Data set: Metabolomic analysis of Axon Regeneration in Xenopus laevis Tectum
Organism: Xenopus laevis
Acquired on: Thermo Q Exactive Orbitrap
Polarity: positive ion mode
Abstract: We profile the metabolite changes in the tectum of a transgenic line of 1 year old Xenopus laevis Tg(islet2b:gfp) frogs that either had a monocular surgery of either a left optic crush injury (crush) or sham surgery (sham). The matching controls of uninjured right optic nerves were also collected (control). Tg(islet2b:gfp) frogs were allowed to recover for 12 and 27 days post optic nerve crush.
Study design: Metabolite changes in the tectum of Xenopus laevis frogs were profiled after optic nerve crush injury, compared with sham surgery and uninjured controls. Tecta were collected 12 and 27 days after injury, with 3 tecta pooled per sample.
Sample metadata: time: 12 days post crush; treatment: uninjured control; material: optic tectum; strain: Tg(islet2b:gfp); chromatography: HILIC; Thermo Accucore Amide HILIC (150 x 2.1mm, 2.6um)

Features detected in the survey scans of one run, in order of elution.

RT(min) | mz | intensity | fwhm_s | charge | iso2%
4.20 | 929.5729 | 5.0e5 | 28 | - | -
4.20 | 951.5858 | 3.3e5 | 24 | - | -
4.20 | 973.5989 | 3.0e5 | 26 | 1 | -
4.20 | 655.0773 | 2.3e5 | 20 | 1 | -
4.20 | 995.6122 | 2.1e5 | 19 | 1 | -
4.20 | 580.4063 | 1.7e5 | 19 | - | -
4.20 | 130.0972 | 1.3e5 | 32 | - | -
4.20 | 546.2804 | 1.3e5 | 27 | - | -
4.20 | 295.1277 | 1.3e5 | 37 | - | -
4.22 | 200.1653 | 1.2e5 | 22 | - | -
4.23 | 250.2003 | 4.0e5 | 94 | - | -
4.23 | 158.1170 | 1.5e5 | 35 | - | -
4.23 | 151.0960 | 1.1e5 | 102 | - | -
4.23 | 102.1296 | 1.0e5 | 23 | - | -
4.23 | 278.2315 | 9.9e4 | 49 | - | -
4.23 | 139.0691 | 9.7e4 | 85 | - | -
4.25 | 195.0982 | 1.5e5 | 21 | - | -
4.25 | 699.1036 | 9.9e4 | 32 | 3 | -
4.27 | 141.1017 | 4.4e5 | 44 | - | -
4.27 | 298.2058 | 1.8e5 | 15 | - | -
4.27 | 94.0527 | 1.2e5 | 103 | - | -
4.29 | 296.2088 | 4.7e5 | 15 | - | -
4.29 | 338.1483 | 2.7e5 | 20 | - | -
4.29 | 322.2397 | 2.6e5 | 21 | - | -
4.29 | 655.4116 | 2.4e5 | 24 | - | -
4.29 | 572.2963 | 2.2e5 | 25 | - | -
4.29 | 135.0145 | 2.1e5 | 23 | - | -
4.29 | 554.3908 | 2.0e5 | 19 | - | -
4.29 | 170.1282 | 1.9e5 | 30 | - | -
4.29 | 183.1122 | 1.8e5 | 28 | - | -
4.29 | 224.1749 | 1.5e5 | 24 | - | -
4.29 | 684.4281 | 1.5e5 | 15 | 3 | -
4.29 | 496.2651 | 1.3e5 | 21 | - | -
4.30 | 552.3748 | 1.5e5 | 20 | - | -
4.30 | 70.0656 | 1.2e5 | 69 | - | -
4.30 | 317.1483 | 1.0e5 | 24 | - | -
4.32 | 222.1691 | 5.5e5 | 95 | - | -
4.32 | 232.1147 | 3.7e5 | 5 | - | -
4.32 | 240.1432 | 2.2e5 | 88 | - | -
4.32 | 87.0556 | 2.0e5 | 45 | - | -
4.34 | 996.1136 | 2.0e5 | 19 | - | -
4.34 | 641.0707 | 1.7e5 | 26 | - | -
4.34 | 212.1516 | 1.2e5 | 12 | - | -
4.34 | 176.1275 | 1.0e5 | 31 | - | -
4.34 | 660.4209 | 9.5e4 | 21 | - | -
4.36 | 337.1450 | 1.2e6 | 22 | - | -
4.36 | 155.0866 | 8.3e5 | 20 | - | -
4.36 | 153.1017 | 8.0e5 | 24 | - | -
4.36 | 86.0967 | 7.9e5 | 36 | - | -
4.36 | 117.1134 | 6.6e5 | 20 | - | -
4.36 | 114.1106 | 5.7e5 | 36 | - | -
4.36 | 168.1126 | 5.6e5 | 29 | - | -
4.36 | 168.1256 | 3.1e5 | 20 | - | -
4.36 | 115.0865 | 2.2e5 | 30 | - | -
4.36 | 160.1327 | 2.0e5 | 32 | - | -
4.36 | 165.0250 | 1.3e5 | 25 | - | -
4.37 | 100.0870 | 1.1e6 | 26 | - | -
4.37 | 296.2420 | 1.8e5 | 45 | - | -
4.37 | 246.1691 | 1.6e5 | 14 | - | -
4.37 | 655.7459 | 1.3e5 | 34 | - | -
4.41 | 79.0295 | 1.6e5 | 93 | - | -
4.43 | 139.0861 | 1.1e6 | 14 | - | -
4.43 | 254.1588 | 7.2e5 | 25 | 1 | -
4.43 | 123.0915 | 3.0e5 | 21 | - | -
4.43 | 169.0965 | 2.9e5 | 19 | - | -
4.43 | 427.2442 | 1.8e5 | 15 | - | -
4.43 | 169.1329 | 1.7e5 | 22 | - | -
4.43 | 236.1291 | 1.6e5 | 8 | - | -
4.43 | 284.2056 | 1.5e5 | 34 | - | -
4.43 | 135.0913 | 1.5e5 | 20 | - | -
4.43 | 254.1395 | 1.3e5 | 12 | - | -
4.43 | 299.3126 | 1.2e5 | 20 | - | -
4.43 | 138.0909 | 1.1e5 | 21 | - | -
4.43 | 358.2056 | 1.1e5 | 15 | - | -
4.43 | 112.0950 | 1.1e5 | 45 | - | -
4.43 | 477.3075 | 1.1e5 | 13 | - | -
4.44 | 129.1019 | 9.0e5 | 24 | 1 | -
4.44 | 116.0705 | 1.2e5 | 22 | - | -
4.46 | 212.1484 | 5.3e5 | 112 | - | -
4.46 | 195.1220 | 3.6e5 | 74 | - | -
4.46 | 190.1067 | 9.6e4 | 37 | - | -
4.48 | 84.0577 | 5.6e5 | 7 | - | -
4.48 | 134.0808 | 3.9e5 | 25 | - | -
4.48 | 157.0966 | 2.9e5 | 14 | - | -
4.48 | 278.0660 | 2.3e5 | 10 | - | -
4.48 | 85.0763 | 2.2e5 | 23 | - | -
4.48 | 99.0918 | 1.6e5 | 21 | - | -
4.48 | 352.1810 | 1.6e5 | 23 | - | -
4.48 | 109.0760 | 1.6e5 | 28 | - | -
4.48 | 441.3306 | 1.5e5 | 8 | - | -
4.48 | 206.0768 | 1.2e5 | 14 | - | -
4.48 | 170.1227 | 1.1e5 | 17 | - | -
4.48 | 284.1692 | 1.1e5 | 92 | - | -
4.48 | 150.0770 | 1.1e5 | 16 | - | -
4.48 | 178.1220 | 1.0e5 | 46 | - | -
4.48 | 585.3721 | 9.8e4 | 10 | - | -
4.50 | 205.0964 | 1.1e6 | 20 | - | -
4.50 | 97.0762 | 8.6e5 | 47 | - | -
4.50 | 196.0032 | 6.9e5 | 21 | - | -
4.50 | 521.3332 | 5.5e5 | 9 | 1 | -
4.50 | 131.0812 | 4.3e5 | 19 | - | -
4.50 | 485.3565 | 4.2e5 | 8 | 1 | -
4.50 | 240.1796 | 3.0e5 | 32 | - | -
4.50 | 134.1172 | 2.8e5 | 17 | - | -
4.50 | 212.1371 | 2.4e5 | 15 | - | -
4.50 | 237.0295 | 2.1e5 | 21 | - | -
4.50 | 225.0712 | 1.6e5 | 12 | - | -
4.50 | 130.1223 | 1.5e5 | 34 | - | -
4.50 | 171.1122 | 1.4e5 | 20 | - | -
4.50 | 196.1437 | 1.3e5 | 18 | - | -
4.50 | 165.0503 | 1.3e5 | 12 | - | -
4.50 | 384.7704 | 1.3e5 | 4 | - | -
4.50 | 210.1279 | 1.2e5 | 18 | - | -
4.50 | 217.1039 | 1.1e5 | 16 | - | -
4.50 | 402.2318 | 1.1e5 | 23 | - | -
4.50 | 212.9852 | 1.1e5 | 12 | - | -
4.53 | 208.1172 | 4.6e5 | 17 | - | -
4.53 | 84.0811 | 2.0e5 | 84 | - | -
4.53 | 160.0963 | 1.9e5 | 30 | - | -
4.53 | 168.1225 | 1.8e5 | 42 | - | -
4.53 | 176.0911 | 1.1e5 | 39 | - | -
4.55 | 116.1069 | 1.3e6 | 8 | - | -
4.55 | 122.0962 | 3.6e5 | 64 | - | -
4.55 | 178.1067 | 2.6e5 | 23 | - | -
4.55 | 238.1276 | 1.7e5 | 36 | - | -
4.55 | 206.1017 | 1.6e5 | 20 | - | -
4.55 | 132.0804 | 1.3e5 | 55 | - | -
4.57 | 101.0710 | 4.3e5 | 97 | - | -
4.57 | 82.0655 | 2.7e5 | 31 | - | -
4.57 | 143.0810 | 1.7e5 | 16 | - | -
4.58 | 79.9901 | 4.8e5 | 10 | - | -
4.58 | 124.0754 | 1.9e5 | 18 | - | -
4.60 | 124.0966 | 1.8e5 | 104 | - | -
4.60 | 112.0756 | 1.0e5 | 68 | - | -
4.62 | 302.1950 | 9.7e4 | 29 | - | -
4.64 | 207.1120 | 3.2e5 | 9 | - | -
4.65 | 323.2236 | 6.7e5 | 8 | - | -
4.65 | 120.0806 | 3.2e5 | 18 | - | -
4.65 | 260.0431 | 1.4e5 | 23 | - | -
4.67 | 207.2059 | 8.3e5 | 5 | 1 | -
4.67 | 241.0486 | 8.2e5 | 22 | 1 | -
4.67 | 148.1134 | 4.4e5 | 7 | - | -
4.67 | 181.0278 | 4.0e5 | 21 | - | -
4.67 | 148.1327 | 3.8e5 | 15 | - | -
4.67 | 222.0541 | 3.2e5 | 20 | - | -
4.67 | 199.0005 | 2.1e5 | 38 | - | -
4.67 | 200.0223 | 1.9e5 | 17 | - | -
4.67 | 256.0240 | 1.2e5 | 6 | - | -
4.67 | 789.4449 | 1.1e5 | 12 | - | -
4.67 | 147.1171 | 1.1e5 | 9 | - | -
4.67 | 87.7137 | 1.1e5 | 15 | - | -
4.67 | 87.7123 | 9.6e4 | 22 | - | -
4.69 | 79.9901 | 6.4e5 | 8 | - | -
4.69 | 101.1156 | 1.2e5 | 16 | - | -
4.69 | 108.0682 | 1.0e5 | 31 | - | -
4.71 | 104.1039 | 7.5e5 | 25 | - | -
4.71 | 104.0777 | 2.2e5 | 4 | - | -
4.72 | 104.0967 | 1.1e6 | 5 | - | -
4.72 | 104.1035 | 1.1e6 | 4 | - | -
4.72 | 104.1026 | 5.0e5 | 10 | - | -
4.72 | 104.1129 | 4.9e5 | 6 | - | -
4.72 | 208.1173 | 4.3e5 | 18 | - | -
4.72 | 104.0982 | 2.9e5 | 8 | - | -
4.72 | 104.0998 | 2.5e5 | 10 | - | -
4.72 | 220.1171 | 1.3e5 | 8 | - | -
4.74 | 104.1124 | 3.2e5 | 7 | - | -
4.74 | 104.1131 | 2.9e5 | 21 | - | -
4.76 | 104.0961 | 7.5e5 | 4 | - | -
4.76 | 83.0594 | 5.6e5 | 13 | - | -
4.76 | 104.1114 | 5.4e5 | 7 | - | -
4.76 | 104.1181 | 5.4e5 | 10 | - | -
4.76 | 104.0788 | 5.0e5 | 5 | - | -
4.76 | 104.1357 | 3.8e5 | 6 | - | -
4.76 | 104.1262 | 3.3e5 | 6 | - | -
4.76 | 253.2112 | 3.3e5 | 18 | - | -
4.76 | 104.0923 | 1.8e5 | 13 | - | -
4.76 | 110.0964 | 1.2e5 | 24 | - | -
4.78 | 104.1265 | 2.7e5 | 4 | - | -
4.78 | 83.0562 | 2.2e5 | 12 | - | -
4.78 | 106.1075 | 1.5e5 | 18 | - | -
4.78 | 789.4255 | 1.1e5 | 17 | - | -
4.79 | 222.1692 | 5.0e5 | 19 | - | -
4.79 | 95.0242 | 4.4e5 | 17 | - | -
4.79 | 87.7096 | 1.2e5 | 8 | - | -
4.83 | 88.0760 | 1.0e6 | 12 | - | -
4.83 | 90.0916 | 6.5e5 | 45 | - | -
4.83 | 104.1174 | 4.2e5 | 13 | - | -
4.83 | 84.0578 | 4.2e5 | 8 | - | -
4.83 | 206.1015 | 1.3e5 | 6 | - | -
4.86 | 106.0863 | 1.4e6 | 23 | - | -
4.86 | 797.4942 | 2.3e5 | 6 | - | -
4.86 | 709.9446 | 1.7e5 | 6 | 2 | -
4.86 | 336.2730 | 1.2e5 | 25 | - | -
4.86 | 261.1298 | 1.2e5 | 19 | - | -
4.86 | 124.0867 | 1.1e5 | 13 | - | -
4.86 | 87.7079 | 1.0e5 | 14 | - | -
4.86 | 146.1171 | 9.4e4 | 9 | - | -
4.88 | 243.1825 | 9.4e5 | 18 | 1 | 32
4.88 | 133.1050 | 3.8e5 | 10 | - | -
4.88 | 173.1279 | 3.7e5 | 13 | - | -
4.88 | 120.1018 | 3.0e5 | 22 | - | -
4.88 | 196.2054 | 2.1e5 | 10 | - | -
4.88 | 360.3610 | 1.9e5 | 6 | - | -
4.88 | 196.1439 | 1.1e5 | 9 | - | -
4.88 | 203.9948 | 1.0e5 | 12 | - | -
4.90 | 144.9817 | 9.1e5 | 12 | - | -
4.90 | 146.9799 | 4.1e5 | 19 | - | -
4.90 | 298.3094 | 2.6e5 | 8 | - | -
4.90 | 273.1662 | 2.0e5 | 20 | - | -
4.90 | 217.1039 | 1.5e5 | 13 | - | -
4.90 | 192.1223 | 1.1e5 | 43 | - | -
4.90 | 227.0331 | 1.1e5 | 12 | - | -
4.91 | 179.1480 | 8.9e5 | 10 | - | -
4.91 | 206.1017 | 1.1e5 | 8 | - | -
4.91 | 789.3844 | 1.0e5 | 7 | - | -
4.93 | 104.1362 | 3.2e5 | 8 | - | -
4.95 | 104.1356 | 7.6e5 | 7 | - | -
4.95 | 137.1183 | 6.2e5 | 8 | - | -
4.95 | 104.0785 | 5.4e5 | 9 | - | -
4.95 | 176.1640 | 2.6e5 | 14 | - | -
4.95 | 104.0800 | 2.4e5 | 6 | - | -
4.98 | 81.9882 | 1.6e5 | 5 | - | -
5.02 | 121.0160 | 2.8e5 | 13 | - | -
5.05 | 97.0399 | 1.1e6 | 9 | - | -
5.05 | 265.1109 | 1.9e5 | 6 | - | -
5.12 | 116.1070 | 1.3e6 | 4 | - | -
5.12 | 106.9507 | 4.1e5 | 4 | - | -
5.12 | 122.9244 | 3.7e5 | 4 | - | -
5.12 | 90.9770 | 3.7e5 | 3 | - | -
5.12 | 232.1149 | 3.0e5 | 4 | - | -
5.12 | 96.9221 | 2.8e5 | 3 | - | -
5.12 | 97.0763 | 2.5e5 | 3 | - | -
5.12 | 112.8957 | 2.5e5 | 3 | - | -
5.12 | 86.0968 | 2.1e5 | 3 | - | -
5.12 | 182.0855 | 2.1e5 | 4 | - | -
5.12 | 150.0580 | 2.0e5 | 4 | - | -
5.12 | 203.2225 | 1.6e5 | 8 | - | -
5.12 | 196.0034 | 1.6e5 | 4 | - | -
5.12 | 278.0663 | 1.4e5 | 4 | - | -
5.12 | 190.9114 | 1.3e5 | 4 | - | -
5.12 | 233.0778 | 1.3e5 | 3 | - | -
5.12 | 198.0594 | 1.1e5 | 4 | - | -
5.12 | 120.9661 | 1.1e5 | 4 | - | -
5.12 | 182.0808 | 1.1e5 | 4 | - | -
5.21 | 82.0530 | 2.7e5 | 8 | - | -
5.21 | 203.2226 | 2.3e5 | 4 | 1 | -
5.21 | 207.2063 | 1.8e5 | 4 | - | -
5.21 | 121.0160 | 1.6e5 | 6 | - | -
5.25 | 84.0642 | 1.0e5 | 7 | - | -
5.28 | 113.1074 | 1.0e6 | 4 | 1 | -
5.28 | 158.9637 | 9.3e5 | 4 | - | -
5.28 | 116.1070 | 7.7e5 | 4 | - | -
5.28 | 166.1070 | 7.2e5 | 4 | 1 | -
5.28 | 226.9508 | 6.4e5 | 4 | 1 | -
5.28 | 172.9793 | 5.4e5 | 4 | 1 | -
5.28 | 182.0855 | 4.3e5 | 4 | - | -
5.28 | 232.1149 | 4.0e5 | 4 | 1 | -
5.28 | 106.9507 | 3.8e5 | 4 | - | -
5.28 | 242.9247 | 3.2e5 | 4 | - | -
5.28 | 240.9663 | 3.2e5 | 4 | - | -
5.28 | 174.9376 | 3.1e5 | 4 | - | -
5.28 | 88.0761 | 2.9e5 | 4 | - | -
5.28 | 118.0862 | 2.9e5 | 4 | - | -
5.28 | 111.0917 | 2.6e5 | 4 | - | -
5.28 | 80.9483 | 2.4e5 | 3 | - | -
5.28 | 273.1663 | 2.1e5 | 4 | 1 | -
5.28 | 332.3300 | 2.1e5 | 4 | 1 | -
5.28 | 255.1559 | 1.9e5 | 4 | 1 | -
5.28 | 97.0763 | 1.8e5 | 4 | - | -
5.28 | 150.0580 | 1.7e5 | 4 | - | -
5.28 | 215.1248 | 1.7e5 | 4 | - | -
5.28 | 96.9221 | 1.6e5 | 4 | - | -
5.28 | 135.0026 | 1.6e5 | 4 | - | -
5.28 | 188.9531 | 1.6e5 | 4 | - | -
5.28 | 217.1040 | 1.6e5 | 4 | - | -
5.28 | 256.9402 | 1.5e5 | 4 | - | -
5.28 | 116.0706 | 1.5e5 | 4 | - | -
5.28 | 216.9221 | 1.5e5 | 4 | - | -
5.28 | 256.2990 | 1.4e5 | 4 | 1 | -
5.28 | 86.0968 | 1.4e5 | 4 | - | -
5.28 | 79.9901 | 1.4e5 | 7 | - | -
5.28 | 308.9535 | 1.3e5 | 4 | - | -
5.28 | 522.3540 | 1.2e5 | 4 | 1 | -
5.28 | 130.1588 | 1.2e5 | 4 | - | -
5.28 | 294.9380 | 1.1e5 | 4 | - | -
5.28 | 304.2988 | 1.1e5 | 4 | 1 | -
5.28 | 182.0808 | 1.0e5 | 4 | - | -
5.28 | 120.9661 | 1.0e5 | 4 | - | -
5.28 | 232.8959 | 1.0e5 | 4 | - | -
5.28 | 298.3095 | 9.9e4 | 4 | - | -
5.28 | 176.0653 | 9.9e4 | 4 | - | -
5.28 | 122.0810 | 9.6e4 | 4 | - | -
5.28 | 88.1125 | 9.5e4 | 4 | - | -
5.28 | 114.1277 | 9.5e4 | 4 | - | -
5.30 | 146.0184 | 1.4e5 | 6 | - | -
5.37 | 158.9637 | 2.6e5 | 4 | - | -
5.40 | 102.1279 | 4.4e5 | 15 | - | -
5.42 | 121.0161 | 1.1e5 | 9 | 1 | -
5.44 | 132.0029 | 3.9e5 | 10 | 1 | -
5.44 | 199.9899 | 1.1e5 | 6 | - | -
5.46 | 158.9636 | 2.5e5 | 7 | - | -
5.46 | 144.9817 | 2.2e5 | 8 | - | -
5.46 | 116.1069 | 1.8e5 | 6 | - | -
5.46 | 172.9793 | 1.4e5 | 10 | - | -
5.47 | 79.9901 | 3.5e5 | 8 | - | -
5.47 | 90.9769 | 2.0e5 | 8 | - | -
5.51 | 166.1069 | 1.2e5 | 4 | - | -
5.70 | 74.0969 | 1.1e5 | 8 | 1 | -
5.89 | 105.0424 | 2.5e5 | 4 | - | -
5.94 | 105.0424 | 3.7e5 | 9 | - | -
6.01 | 104.1071 | 1.3e6 | 5 | 1 | -
6.26 | 104.1071 | 6.5e5 | 4 | - | -
6.26 | 74.0969 | 1.0e5 | 16 | - | -
6.29 | 104.1071 | 7.7e5 | 5 | - | -
6.40 | 104.1071 | 9.8e5 | 4 | 1 | -
6.43 | 105.1105 | 9.6e4 | 4 | 1 | -
6.50 | 104.1071 | 1.2e6 | 5 | - | -
6.52 | 74.0969 | 1.0e5 | 9 | - | -
6.59 | 284.3302 | 2.0e5 | 14 | 1 | 2
6.66 | 105.0424 | 4.0e5 | 5 | - | -
6.69 | 104.1071 | 8.9e5 | 13 | - | -
6.76 | 284.3301 | 2.0e5 | 5 | 1 | 2
6.76 | 105.1104 | 1.1e5 | 6 | 1 | -
6.78 | 74.0969 | 1.2e5 | 10 | - | -
6.80 | 105.0424 | 6.0e5 | 5 | - | -
6.96 | 74.0969 | 1.3e5 | 4 | 1 | -
6.96 | 105.1104 | 1.2e5 | 3 | 1 | -
7.01 | 104.1071 | 1.3e6 | 5 | - | -
7.01 | 105.0424 | 2.3e5 | 6 | - | -
7.01 | 284.3302 | 2.2e5 | 4 | 1 | 2
7.17 | 284.3301 | 2.3e5 | 4 | 1 | -
7.25 | 284.3301 | 2.3e5 | 4 | 1 | 2
7.25 | 105.1104 | 1.4e5 | 4 | 1 | -
7.25 | 102.0915 | 1.0e5 | 5 | 1 | 4
7.27 | 105.0424 | 5.9e5 | 5 | 1 | -
7.29 | 104.1070 | 7.0e5 | 3 | - | -
7.37 | 104.1071 | 6.8e5 | 4 | - | -
7.58 | 284.3301 | 2.0e5 | 7 | 1 | -
7.58 | 74.0969 | 1.7e5 | 10 | - | -
7.62 | 105.0424 | 2.0e5 | 3 | 1 | -
7.64 | 74.0969 | 1.7e5 | 4 | - | -
7.64 | 105.1104 | 1.1e5 | 7 | - | -
7.64 | 102.0915 | 1.1e5 | 6 | - | -
7.72 | 284.3301 | 2.1e5 | 6 | 1 | -
7.78 | 104.1071 | 9.1e5 | 5 | - | -
7.78 | 105.0424 | 1.7e5 | 7 | - | -
7.83 | 104.1071 | 1.1e6 | 5 | 1 | -
7.88 | 79.9901 | 1.1e5 | 4 | - | -
7.93 | 105.0424 | 1.5e5 | 3 | - | -
8.00 | 74.0969 | 2.2e5 | 4 | 1 | -
8.00 | 284.3302 | 1.7e5 | 12 | 1 | 2
8.00 | 102.0915 | 1.5e5 | 5 | 1 | 2
8.02 | 104.1070 | 6.8e5 | 6 | - | -
8.04 | 105.0424 | 6.3e5 | 4 | 1 | -
8.23 | 74.0969 | 1.8e5 | 8 | - | -
8.23 | 102.0915 | 1.3e5 | 4 | - | -
8.25 | 105.0424 | 4.9e5 | 6 | 1 | -
8.26 | 74.0969 | 1.4e5 | 5 | - | -
8.37 | 284.3302 | 2.1e5 | 8 | 1 | -
8.37 | 113.1073 | 9.6e4 | 7 | - | -
8.40 | 104.1071 | 1.2e6 | 6 | 1 | -
8.40 | 74.0969 | 1.2e5 | 8 | 1 | -
8.46 | 105.0424 | 3.2e5 | 4 | - | -
8.51 | 105.1105 | 1.9e5 | 4 | 1 | -
8.51 | 284.3302 | 1.4e5 | 5 | 1 | -
8.51 | 79.9901 | 1.3e5 | 3 | - | -
8.51 | 113.1073 | 9.7e4 | 5 | 1 | -
8.51 | 83.0608 | 9.6e4 | 4 | - | -
8.54 | 104.1071 | 1.2e6 | 4 | 1 | 1
8.65 | 104.1070 | 9.6e5 | 3 | 1 | -
8.67 | 102.0915 | 1.5e5 | 4 | 1 | -
8.67 | 284.3302 | 1.1e5 | 4 | 1 | 2
8.68 | 105.0424 | 8.7e5 | 4 | 1 | -
8.68 | 74.0969 | 2.7e5 | 4 | 1 | -
8.68 | 79.9901 | 1.2e5 | 3 | 1 | 9
8.68 | 83.0608 | 1.1e5 | 4 | 1 | -
8.74 | 104.1071 | 5.3e5 | 4 | - | -
8.75 | 104.1071 | 5.8e5 | 7 | - | -
8.91 | 104.1071 | 4.8e5 | 4 | - | -
9.00 | 104.1071 | 1.1e6 | 7 | 1 | -
9.00 | 74.0969 | 1.2e5 | 15 | - | -
9.00 | 284.3301 | 1.0e5 | 4 | 1 | -
9.00 | 102.0915 | 9.4e4 | 4 | 1 | -
9.07 | 104.1071 | 6.1e5 | 8 | - | -
9.07 | 105.0424 | 2.0e5 | 6 | - | -
9.12 | 105.0424 | 2.2e5 | 4 | - | -
9.22 | 102.0915 | 1.6e5 | 4 | 1 | -
9.38 | 105.0424 | 2.0e5 | 5 | - | -
9.43 | 104.1071 | 7.6e5 | 7 | - | -
9.47 | 102.0915 | 9.4e4 | 5 | 1 | 1
9.49 | 104.1070 | 2.1e5 | 6 | - | -
9.49 | 74.0969 | 1.1e5 | 6 | 1 | -
9.50 | 104.1071 | 7.7e5 | 7 | - | -
9.56 | 104.1071 | 1.1e6 | 7 | 1 | -
9.56 | 105.0424 | 4.3e5 | 9 | - | -
9.56 | 74.0969 | 1.2e5 | 7 | 1 | -
9.61 | 104.1071 | 3.1e5 | 3 | 1 | -
9.63 | 105.0424 | 2.8e5 | 4 | 1 | -
9.70 | 105.0424 | 3.0e5 | 3 | - | -
9.78 | 102.0915 | 2.0e5 | 7 | 1 | -
